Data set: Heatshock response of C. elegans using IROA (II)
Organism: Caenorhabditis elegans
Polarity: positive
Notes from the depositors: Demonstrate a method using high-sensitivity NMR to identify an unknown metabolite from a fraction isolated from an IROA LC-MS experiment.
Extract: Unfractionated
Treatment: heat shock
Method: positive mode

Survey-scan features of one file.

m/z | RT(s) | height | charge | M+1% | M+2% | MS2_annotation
101.0234 | 160 | 3.3e7 | - | - | - |
105.0368 | 160 | 3.1e7 | - | - | - |
263.1318 | 160 | 1.9e7 | 1 | 25 | 5 |
104.0334 | 160 | 1.8e7 | - | - | - |
272.1620 | 160 | 1.4e7 | - | - | - |
273.1653 | 160 | 1.2e7 | - | - | - |
102.0267 | 160 | 9.2e6 | - | - | - |
202.1802 | 162 | 2.6e7 | 1 | 12 | - | 4-Hydroxy-1-(2-hydroxyethyl)-2,2,6,6-tetramethylpiperidine, C11H23NO2 [M+H]+
138.1220 | 168 | 5.3e8 | 1 | 0 | - |
132.1020 | 168 | 5.2e8 | - | - | - |
137.1188 | 168 | 1.8e8 | - | - | - |
133.1053 | 168 | 1.5e8 | 1 | 17 | 6 |
86.0965 | 168 | 1.1e8 | 1 | 0 | 4 |
136.1155 | 168 | 3.9e7 | - | - | - |
87.0998 | 168 | 2.9e7 | - | - | - |
154.0839 | 168 | 9.4e6 | - | - | - |
91.1132 | 169 | 1.0e8 | - | - | - |
153.0407 | 172 | 5.2e7 | - | - | - |
158.0575 | 172 | 4.7e7 | - | - | - |
154.0441 | 172 | 1.5e7 | 1 | 12 | 14 |
157.0542 | 172 | 1.4e7 | - | - | - |
84.0808 | 174 | 4.7e7 | - | - | - |
194.0745 | 174 | 1.1e7 | - | - | - |
166.0724 | 175 | 8.1e7 | - | - | - |
172.0924 | 175 | 6.8e7 | - | - | - |
171.0891 | 175 | 3.0e7 | - | - | - |
167.0757 | 175 | 2.7e7 | 1 | 16 | 5 |
188.0543 | 175 | 1.1e7 | - | - | - |
90.0550 | 175 | 1.0e7 | 1 | 10 | - |
84.0808 | 176 | 4.8e7 | - | - | - |
159.9692 | 176 | 1.2e7 | - | - | - |
141.9587 | 177 | 2.0e7 | - | - | - |
132.1020 | 180 | 7.1e8 | - | - | - |
133.1052 | 180 | 2.0e8 | 1 | 17 | 7 |
136.1154 | 180 | 6.4e7 | - | - | - |
138.1220 | 181 | 6.9e8 | 1 | 0 | - |
137.1188 | 181 | 2.3e8 | - | - | - |
91.1132 | 181 | 1.1e8 | - | - | - |
90.1098 | 181 | 3.6e7 | 1 | 2 | 1 |
87.0998 | 181 | 3.5e7 | - | - | - |
180.1631 | 181 | 2.1e7 | - | - | - |
173.1397 | 181 | 2.1e7 | - | - | - |
179.1598 | 181 | 1.2e7 | - | - | - |
154.0838 | 181 | 1.2e7 | - | - | - |
160.1040 | 181 | 1.1e7 | - | - | - |
86.0964 | 183 | 1.3e8 | 1 | 0 | 4 |
90.1099 | 183 | 4.1e7 | 1 | 1 | 1 |
84.0808 | 187 | 4.4e7 | - | - | - |
213.0933 | 187 | 1.2e7 | - | - | - |
204.0632 | 187 | 9.7e6 | - | - | - |
191.1113 | 188 | 1.9e8 | 1 | 0 | 1 |
182.0813 | 188 | 1.6e8 | - | - | - |
190.1081 | 188 | 9.8e7 | - | - | - |
183.0846 | 188 | 7.3e7 | 1 | 23 | 7 |
174.0849 | 188 | 3.0e7 | - | - | - |
165.0547 | 188 | 2.8e7 | - | - | - |
189.1048 | 188 | 2.4e7 | - | - | - |
144.1026 | 188 | 2.1e7 | - | - | - |
136.0758 | 188 | 1.9e7 | - | - | - |
173.0816 | 188 | 1.6e7 | - | - | - |
166.0580 | 188 | 1.3e7 | - | - | - |
143.0992 | 188 | 1.0e7 | - | - | - |
143.0816 | 189 | 9.4e6 | - | - | - |
84.0809 | 204 | 4.1e7 | - | - | - |
84.0808 | 211 | 4.5e7 | - | - | - |
118.0863 | 212 | 1.5e7 | - | - | - | C5H12NO2+
156.1384 | 216 | 3.2e7 | 1 | 9 | - | C9H18NO+
166.0724 | 224 | 2.1e8 | - | - | - |
172.0924 | 224 | 2.0e8 | - | - | - |
171.0891 | 224 | 8.5e7 | - | - | - |
167.0757 | 224 | 6.9e7 | 1 | 15 | 5 |
170.0858 | 224 | 1.5e7 | - | - | - |
100.0757 | 226 | 2.5e7 | - | - | - |
312.1000 | 227 | 1.9e7 | 2 | 43 | - |
311.5983 | 227 | 1.8e7 | - | - | - |
123.0805 | 227 | 1.5e7 | 1 | 9 | - |
311.0966 | 227 | 1.2e7 | - | - | - |
307.0832 | 227 | 1.2e7 | - | - | - |
307.5849 | 227 | 1.2e7 | 2 | 51 | - |
252.1915 | 227 | 1.2e7 | - | - | - |
84.0809 | 229 | 8.3e7 | - | - | - |
241.1546 | 229 | 2.4e7 | - | - | - |
242.1579 | 229 | 1.5e7 | - | - | - |
253.1948 | 229 | 1.3e7 | - | - | - |
157.0816 | 230 | 1.9e7 | - | - | - |
151.0615 | 230 | 1.7e7 | - | - | - |
228.1722 | 232 | 1.2e8 | 1 | 2 | 1 |
84.0808 | 232 | 1.1e8 | - | - | - |
227.1688 | 232 | 1.0e8 | - | - | - |
294.1196 | 232 | 3.3e7 | - | - | - |
306.1599 | 232 | 3.0e7 | - | - | - |
305.1565 | 232 | 2.2e7 | - | - | - |
295.1231 | 232 | 2.0e7 | - | - | - |
218.1389 | 233 | 2.5e8 | - | - | - |
219.1421 | 233 | 1.3e8 | 1 | 25 | 6 |
226.1655 | 233 | 5.3e7 | - | - | - |
225.1622 | 233 | 2.4e7 | - | - | - |
224.1589 | 233 | 1.1e7 | - | - | - |
268.1041 | 234 | 2.0e7 | - | - | - |
277.1343 | 234 | 1.0e7 | - | - | - |
100.0757 | 235 | 4.2e7 | - | - | - |
142.0627 | 236 | 1.9e8 | 1 | 3 | - |
137.0460 | 236 | 1.8e8 | - | - | - |
141.0593 | 236 | 6.0e7 | - | - | - |
138.0493 | 236 | 5.2e7 | 1 | 15 | 16 |
269.0881 | 236 | 4.8e7 | - | - | - |
279.1217 | 236 | 4.1e7 | - | - | - |
159.1129 | 236 | 2.8e7 | - | - | - |
278.1183 | 236 | 2.8e7 | - | - | - |
270.0915 | 236 | 2.6e7 | - | - | - |
166.1364 | 236 | 1.6e7 | - | - | - |
152.0568 | 236 | 1.3e7 | - | - | - |
165.1330 | 236 | 1.1e7 | - | - | - |
277.1150 | 236 | 1.1e7 | - | - | - |
160.1162 | 236 | 1.0e7 | 1 | 18 | 14 |
187.1555 | 237 | 1.9e7 | - | - | - |
195.1824 | 237 | 1.6e7 | - | - | - |
194.1790 | 237 | 1.1e7 | - | - | - |
100.0758 | 238 | 6.5e7 | - | - | - |
182.0675 | 238 | 4.5e7 | - | - | - |
188.0875 | 238 | 4.5e7 | - | - | - |
187.0842 | 238 | 1.8e7 | - | - | - |
183.0708 | 238 | 1.5e7 | 1 | 16 | - |
180.0882 | 240 | 1.7e7 | - | - | - |
187.1116 | 240 | 1.7e7 | - | - | - |
151.0966 | 240 | 1.4e7 | - | - | - |
173.0786 | 240 | 1.0e7 | - | - | - |
100.1121 | 242 | 1.6e7 | 1 | 6 | - | C6H14N+
263.0967 | 243 | 9.7e6 | - | - | - |
84.0812 | 244 | 1.0e8 | - | - | - |
122.0966 | 244 | 5.4e7 | 1 | 9 | - |
101.0599 | 244 | 1.3e7 | 1 | 7 | - |
100.0757 | 245 | 1.3e8 | - | - | - |
135.1017 | 245 | 1.0e7 | - | - | - |
84.0807 | 247 | 1.2e8 | - | - | - |
284.2253 | 247 | 9.4e6 | 1 | 25 | - |
166.0861 | 248 | 2.8e9 | - | - | - |
175.1161 | 248 | 2.7e9 | 1 | 0 | - |
174.1129 | 248 | 1.4e9 | - | - | - |
167.0893 | 248 | 1.3e9 | 1 | 21 | 5 |
120.0806 | 248 | 9.4e8 | 1 | 0 | 8 |
128.1074 | 248 | 7.5e8 | - | - | - |
121.0839 | 248 | 3.7e8 | - | - | - |
127.1041 | 248 | 3.5e8 | - | - | - |
173.1096 | 248 | 3.2e8 | - | - | - |
126.1008 | 248 | 7.8e7 | - | - | - |
172.1062 | 248 | 6.6e7 | - | - | - |
149.0596 | 248 | 3.4e7 | - | - | - |
111.0809 | 248 | 2.9e7 | - | - | - |
170.0993 | 248 | 2.9e7 | - | - | - |
158.0897 | 248 | 2.6e7 | - | - | - |
171.1029 | 248 | 2.4e7 | - | - | - |
131.0490 | 248 | 2.1e7 | - | - | - |
157.0865 | 248 | 1.6e7 | - | - | - |
140.0791 | 248 | 1.6e7 | - | - | - |
125.0974 | 248 | 1.4e7 | - | - | - |
123.0906 | 248 | 1.4e7 | - | - | - |
150.0630 | 248 | 1.3e7 | - | - | - |
110.0776 | 248 | 1.2e7 | - | - | - |
104.0574 | 248 | 1.1e7 | - | - | - |
176.1131 | 248 | 9.8e6 | - | - | - |
195.1227 | 253 | 5.6e7 | 1 | 8 | - |
217.1046 | 253 | 2.8e7 | 1 | 8 | - |
240.1804 | 253 | 1.0e7 | - | - | - |
220.1180 | 256 | 1.4e8 | - | - | - | pantothenic acid, C9H17NO5 [M+H]+
84.0808 | 256 | 1.4e8 | - | - | - |
229.1480 | 256 | 9.8e7 | - | - | - |
228.1447 | 256 | 7.2e7 | - | - | - |
221.1213 | 256 | 6.0e7 | 1 | 25 | 14 |
242.0998 | 256 | 3.2e7 | - | - | - |
227.1413 | 256 | 2.9e7 | - | - | - |
251.1299 | 256 | 2.2e7 | - | - | - |
226.1380 | 256 | 1.7e7 | - | - | - |
250.1266 | 256 | 1.7e7 | - | - | - |
243.1032 | 256 | 1.5e7 | - | - | - |
225.1347 | 256 | 1.2e7 | - | - | - |
100.0757 | 257 | 1.5e8 | 1 | 6 | - |
205.1271 | 257 | 5.3e7 | - | - | - |
196.0969 | 257 | 4.7e7 | - | - | - |
204.1238 | 257 | 2.7e7 | - | - | - |
197.1003 | 257 | 2.2e7 | 1 | 23 | - |
309.1557 | 260 | 1.9e7 | - | - | - |
158.0813 | 260 | 1.4e7 | - | - | - |
311.1623 | 260 | 1.1e7 | 1 | 15 | - |
160.0880 | 260 | 9.6e6 | - | - | - |
243.1912 | 261 | 1.6e7 | - | - | - |
232.1544 | 261 | 1.4e7 | - | - | - | CAR 4:0, C11H21NO4 [M+H]+
242.1878 | 261 | 1.3e7 | - | - | - |
302.1962 | 261 | 1.0e7 | - | - | - |
102.0339 | 265 | 2.3e7 | - | - | - |
84.0808 | 267 | 7.3e7 | - | - | - |
239.1489 | 267 | 3.9e7 | 1 | 11 | - | C10H23O6+
256.1754 | 267 | 1.5e7 | 1 | 11 | - |
261.1309 | 268 | 1.4e7 | 1 | 11 | - |
298.0969 | 269 | 3.4e7 | - | - | - | 5'-methylthioadenosine, C11H15N5O3S [M+H]+
299.1005 | 269 | 2.8e7 | 1 | 33 | - |
309.1338 | 269 | 2.6e7 | - | - | - |
308.1304 | 269 | 2.4e7 | - | - | - |
307.1270 | 269 | 1.1e7 | - | - | - |
152.1378 | 275 | 1.6e7 | - | - | - |
